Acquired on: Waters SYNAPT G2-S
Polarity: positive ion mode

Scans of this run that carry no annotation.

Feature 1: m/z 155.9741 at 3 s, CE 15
strong (>30%): 51.988 85.980 98.924 110.977 117.040 118.128 129.119 144.132 146.909 154.083

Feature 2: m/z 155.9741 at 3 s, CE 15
strong (>30%): 118.857

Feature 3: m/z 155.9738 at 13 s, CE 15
strong (>30%): 63.923 68.917 78.958 90.904 96.118 105.038 109.081 111.984 125.874 136.073 140.004 153.951

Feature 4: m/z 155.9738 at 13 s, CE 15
strong (>30%): 66.721 74.911 80.297 113.963 123.123 125.487

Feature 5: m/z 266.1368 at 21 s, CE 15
strong (>30%): 51.920 85.076 90.902 97.044 112.860 114.906 120.994 137.104 140.061 157.192 177.179 201.935 202.856 203.143 211.911 222.957 232.941 238.147
medium (5-30%): 51.914 56.005 171.005 190.213 207.962 223.007 232.226 232.281 236.096 243.211

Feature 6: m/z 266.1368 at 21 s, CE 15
strong (>30%): 52.944 78.900 120.984 168.179 180.198 181.968 207.255 211.767 224.274 226.064

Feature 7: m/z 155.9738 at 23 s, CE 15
strong (>30%): 51.922 53.939 55.000 61.052 76.903 76.973 90.966 117.915 126.130 140.145 141.064 149.065

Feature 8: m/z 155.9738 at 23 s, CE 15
strong (>30%): 56.847 65.764 86.675 97.952 100.346 116.633 127.435 129.377 133.719

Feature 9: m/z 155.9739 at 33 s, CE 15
strong (>30%): 61.069 64.999 66.037 105.132 109.036 116.984 118.842 133.963 134.034 138.092

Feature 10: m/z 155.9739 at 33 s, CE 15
strong (>30%): 62.616 62.699 67.012 120.317

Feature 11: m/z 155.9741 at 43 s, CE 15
strong (>30%): 72.024 78.938 83.867 84.086 86.998 109.861 111.936 129.015 134.819 143.906

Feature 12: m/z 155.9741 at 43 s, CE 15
strong (>30%): 85.454 96.120

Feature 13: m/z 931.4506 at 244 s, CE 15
strong (>30%): 74.931 85.026 121.071 122.971 186.236 215.809 265.706 308.689 336.389 418.057 418.224 437.220 439.203 450.956 485.777 578.121 590.390 614.240 651.141 696.840 803.689 832.591 834.718 841.578 901.461 908.131 923.571 925.749

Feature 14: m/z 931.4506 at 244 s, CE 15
strong (>30%): 206.859 210.953 227.065 258.273 322.240 323.658 350.943 353.171 353.844 383.902 390.214 454.320 493.668 561.295 623.020 649.569 660.056 728.731 769.478 802.472 811.355 816.351 823.442 852.913 890.701 908.422 931.441
medium (5-30%): 397.323

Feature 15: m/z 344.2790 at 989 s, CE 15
strong (>30%): 52.925 57.928 85.027 95.086 135.973 141.966 156.186 161.999 163.029 192.865 201.068 218.260 224.825 231.766 270.113 271.928 282.968 293.786 297.137 303.775 311.792 325.017 329.806 333.655 339.277 340.260 340.351 344.277

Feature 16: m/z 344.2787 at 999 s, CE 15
strong (>30%): 281.184 344.280
medium (5-30%): 85.027 125.882 143.086 157.204 159.989 160.954 163.849 176.026 183.046 189.791 192.164 192.904 196.914 213.794 261.084 274.865 297.009 314.300 321.664 324.280 327.217 328.232 330.024 330.855 337.041 337.154

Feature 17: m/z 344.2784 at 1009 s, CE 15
strong (>30%): 85.029 196.945 285.208 288.819 344.277
medium (5-30%): 72.955 112.840 123.946 127.151 130.092 148.818 153.090 155.000 158.098 162.821 171.169 187.958 188.157 220.254 231.793 254.888 269.299 287.304 297.305 314.803 321.888 333.871 341.401

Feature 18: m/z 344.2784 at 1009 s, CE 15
strong (>30%): 344.280
medium (5-30%): 66.881 85.027 137.080 165.132 183.171 201.902 235.847 282.310 284.730 308.749 324.379 331.857

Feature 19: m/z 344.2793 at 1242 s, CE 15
strong (>30%): 63.963 79.907 81.876 85.029 86.032 92.893 96.924 106.100 119.889 122.868 144.104 145.016 188.886 195.050 211.180 214.952 232.908 254.027 275.022 278.806 288.270 290.894 296.798 320.679 322.293 325.898 326.863 338.030
